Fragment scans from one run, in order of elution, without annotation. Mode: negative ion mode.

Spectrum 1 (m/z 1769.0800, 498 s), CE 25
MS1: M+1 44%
strong (>30%): 241.0125 281.2494 883.5368 884.5402
medium (5-30%): 78.9580 152.9952 223.0018 282.2528 303.2344 304.2370 417.2419 579.2958
weak (<5%): 104.7679 113.3215 242.0166 418.2433 580.2946 749.3413

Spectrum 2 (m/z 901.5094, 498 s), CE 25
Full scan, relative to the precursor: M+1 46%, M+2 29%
strong (>30%): 833.5221
medium (5-30%): 102.9564 241.0137 253.2174 281.2497 358.6917 742.7338 771.5710

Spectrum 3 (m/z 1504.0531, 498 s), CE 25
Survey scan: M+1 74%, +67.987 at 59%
strong (>30%): 253.2181 714.5127
medium (5-30%): 679.4955 1469.8586
weak (<5%): 85.9830 109.5863 140.0914 158.6228 296.4015 344.5024 478.3002

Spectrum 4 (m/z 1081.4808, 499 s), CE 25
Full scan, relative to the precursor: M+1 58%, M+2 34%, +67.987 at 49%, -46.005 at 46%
strong (>30%): 236.9489 324.9661 392.9533 398.9985 417.0126
medium (5-30%): 102.0334 125.8852 284.3250 692.5474 703.2424

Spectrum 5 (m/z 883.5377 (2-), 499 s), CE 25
strong (>30%): 241.0125 281.2496 303.2340 883.5380
medium (5-30%): 78.9581 152.9954 223.0015 282.2530 297.0389 304.2367 417.2425 418.2455 579.2961 580.2996
weak (<5%): 242.0159 259.0240 597.3094 601.2823

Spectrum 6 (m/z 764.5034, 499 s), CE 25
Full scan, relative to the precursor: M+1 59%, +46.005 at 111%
strong (>30%): 253.2181 303.2342
medium (5-30%): 168.0431 227.2025 259.2447 329.2499 478.2940 714.5089
weak (<5%): 207.8130 217.8751 224.0698 226.9997 277.2183 279.2336 285.2588 704.5431

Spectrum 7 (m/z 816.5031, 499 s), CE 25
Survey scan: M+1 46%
strong (>30%): 112.9849
weak (<5%): 91.0321 179.0398 186.1708 254.7395 281.2469 294.6881 487.7943 642.2507

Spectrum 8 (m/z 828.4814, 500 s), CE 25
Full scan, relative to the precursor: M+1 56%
strong (>30%): 253.2177 283.2430 327.2345 760.4932
medium (5-30%): 145.0160 358.8126 391.2209 450.2628 483.8171

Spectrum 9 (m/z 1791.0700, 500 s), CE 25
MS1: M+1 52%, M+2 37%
strong (>30%): 241.0124 281.2492 303.2352 883.5341 884.5436
medium (5-30%): 78.9583 88.1964 150.3256 152.9954 223.0032 282.2538 297.0383 304.2381 354.7433 417.2425 579.2977 1373.6624 1656.6790

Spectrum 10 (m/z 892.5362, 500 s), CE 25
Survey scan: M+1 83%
strong (>30%): 112.9849
medium (5-30%): 162.8527 301.8651 316.7605 552.9594 787.8188

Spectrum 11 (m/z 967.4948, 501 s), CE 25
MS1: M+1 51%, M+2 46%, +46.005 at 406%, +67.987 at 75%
strong (>30%): 399.0029 417.0140 883.5354
medium (5-30%): 75.0464 83.1016 104.9869 110.1366 120.8564 146.8409 148.0771 236.9497 241.0110 244.2033 371.0075 558.7116 657.2399 683.8421

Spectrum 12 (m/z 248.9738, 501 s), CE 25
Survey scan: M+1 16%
strong (>30%): 248.9740
medium (5-30%): 112.9849
weak (<5%): 87.9873 145.8410

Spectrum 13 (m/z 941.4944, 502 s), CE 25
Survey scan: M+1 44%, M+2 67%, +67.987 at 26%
strong (>30%): 883.5428
medium (5-30%): 169.0933 211.2372 241.0128 281.2502 303.2346 417.2486 543.1414 579.2961 604.5447 679.7311

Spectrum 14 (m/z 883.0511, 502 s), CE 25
strong (>30%): 241.0124 281.2495 303.2339 417.2426 579.2957
medium (5-30%): 78.9581 152.9955 223.0013 259.0225 259.2428 297.0384 435.2548 439.2268 597.3067 601.2806
weak (<5%): 96.9691 174.0020 315.0491

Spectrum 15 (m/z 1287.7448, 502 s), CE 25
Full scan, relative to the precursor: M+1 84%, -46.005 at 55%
strong (>30%): 101.0238 113.0237 161.0453 212.1705 276.2662 378.1905 613.1561 895.9023 1241.7349

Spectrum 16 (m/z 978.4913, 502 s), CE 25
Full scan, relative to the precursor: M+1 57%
strong (>30%): 112.9848
medium (5-30%): 121.9586 168.8867 180.9734 205.2072 301.9488 419.7480 425.9399 649.9767 686.0584 799.3531 893.8625 910.5647

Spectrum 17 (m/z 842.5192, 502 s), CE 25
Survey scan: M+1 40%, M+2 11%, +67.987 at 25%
strong (>30%): 112.9849

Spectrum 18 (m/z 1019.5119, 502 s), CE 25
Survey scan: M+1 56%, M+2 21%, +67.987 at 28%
strong (>30%): 883.5374
medium (5-30%): 152.9957 241.0130 281.2496 303.2342 315.0509 417.2421 579.2955 883.3430
weak (<5%): 87.8824 102.0706 223.0012

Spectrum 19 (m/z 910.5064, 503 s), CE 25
strong (>30%): 112.9849
medium (5-30%): 78.9581 152.9952 180.9731 223.0009 241.0123 281.2495 282.2525 329.2509 330.2527 417.2425 418.2475 580.2961
weak (<5%): 297.0387 359.0010 552.2221 579.2941 906.2592

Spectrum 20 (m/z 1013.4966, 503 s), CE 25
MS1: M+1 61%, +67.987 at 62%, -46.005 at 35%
strong (>30%): 399.0029 417.0129
medium (5-30%): 108.1459 214.8326 236.9484 254.9614 371.0080 414.9015 545.7728 635.2574 657.2385 681.2601 703.2444 801.8636

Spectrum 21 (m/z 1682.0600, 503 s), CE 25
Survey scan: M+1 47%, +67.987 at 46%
strong (>30%): 241.0120 281.2492 883.5368 884.5392
medium (5-30%): 99.4696 112.9840 152.9957 303.2335 355.0401 450.8527 484.2516 495.7512 516.5659 525.2960 667.7098 694.4855 945.3395 1400.6472

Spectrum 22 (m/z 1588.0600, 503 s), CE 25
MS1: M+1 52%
strong (>30%): 241.0123 483.1363 883.5395 884.5473
medium (5-30%): 137.8218 157.6361 191.6509 281.2491 697.5231

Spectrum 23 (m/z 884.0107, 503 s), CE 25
strong (>30%): 152.9955 241.0124 281.2495 303.2339 417.2430 579.2974
medium (5-30%): 78.9582 223.0018 259.0236 259.2454 282.2526 297.0385 304.2381 418.2457 580.3004 597.3068
weak (<5%): 96.9685 315.0489

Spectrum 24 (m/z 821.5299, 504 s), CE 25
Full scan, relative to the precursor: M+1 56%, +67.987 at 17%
strong (>30%): 281.2495 821.5275
medium (5-30%): 78.9582 152.9953 223.0013 241.0124 241.2178 285.2612 301.9048 329.2498 417.2433
weak (<5%): 142.1454 253.2175 297.0410 406.2404 465.2547 579.2943

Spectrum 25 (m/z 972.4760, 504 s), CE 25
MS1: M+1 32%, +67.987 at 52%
strong (>30%): 174.9559
medium (5-30%): 146.9610 242.9437
weak (<5%): 77.6194 85.6154 95.2664 147.7645 243.3779

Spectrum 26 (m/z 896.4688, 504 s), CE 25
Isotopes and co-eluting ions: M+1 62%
strong (>30%): 92.8999 107.9338 166.9241 208.8413 253.2180 283.2447 301.9073 327.2343 452.8570 487.1883 760.4944 765.5201 845.8279

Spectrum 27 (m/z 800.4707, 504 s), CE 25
strong (>30%): 152.9947 227.2026 251.2030 253.2173 281.2496 282.2539 391.2232 740.5280 754.4691
medium (5-30%): 96.9594 189.8097 255.2376 337.9537 403.8243

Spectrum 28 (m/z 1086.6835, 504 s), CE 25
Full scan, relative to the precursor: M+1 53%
strong (>30%): 101.0236 161.0446 221.0666 246.3085 883.5423 1040.6846

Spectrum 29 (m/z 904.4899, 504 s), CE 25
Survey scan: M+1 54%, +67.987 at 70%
strong (>30%): 174.9559
medium (5-30%): 112.9849 146.9606 301.9009
weak (<5%): 118.1098 361.7784 368.6776 419.9342 422.3273 465.5564

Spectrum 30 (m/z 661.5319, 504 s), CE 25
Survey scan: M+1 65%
strong (>30%): 168.0429 661.5333
medium (5-30%): 78.9582 227.2023 228.2061 253.2180 254.2211
weak (<5%): 77.0880 85.0932 90.0797 111.9703 199.1699 301.9008 360.9549 425.9008 544.6331

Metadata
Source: Homo sapiens
MS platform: ABI Sciex 6600 TripleTOF
Material: Cultured cells
Strain: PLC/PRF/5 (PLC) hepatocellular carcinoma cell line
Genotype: circLARP2 knockout
Run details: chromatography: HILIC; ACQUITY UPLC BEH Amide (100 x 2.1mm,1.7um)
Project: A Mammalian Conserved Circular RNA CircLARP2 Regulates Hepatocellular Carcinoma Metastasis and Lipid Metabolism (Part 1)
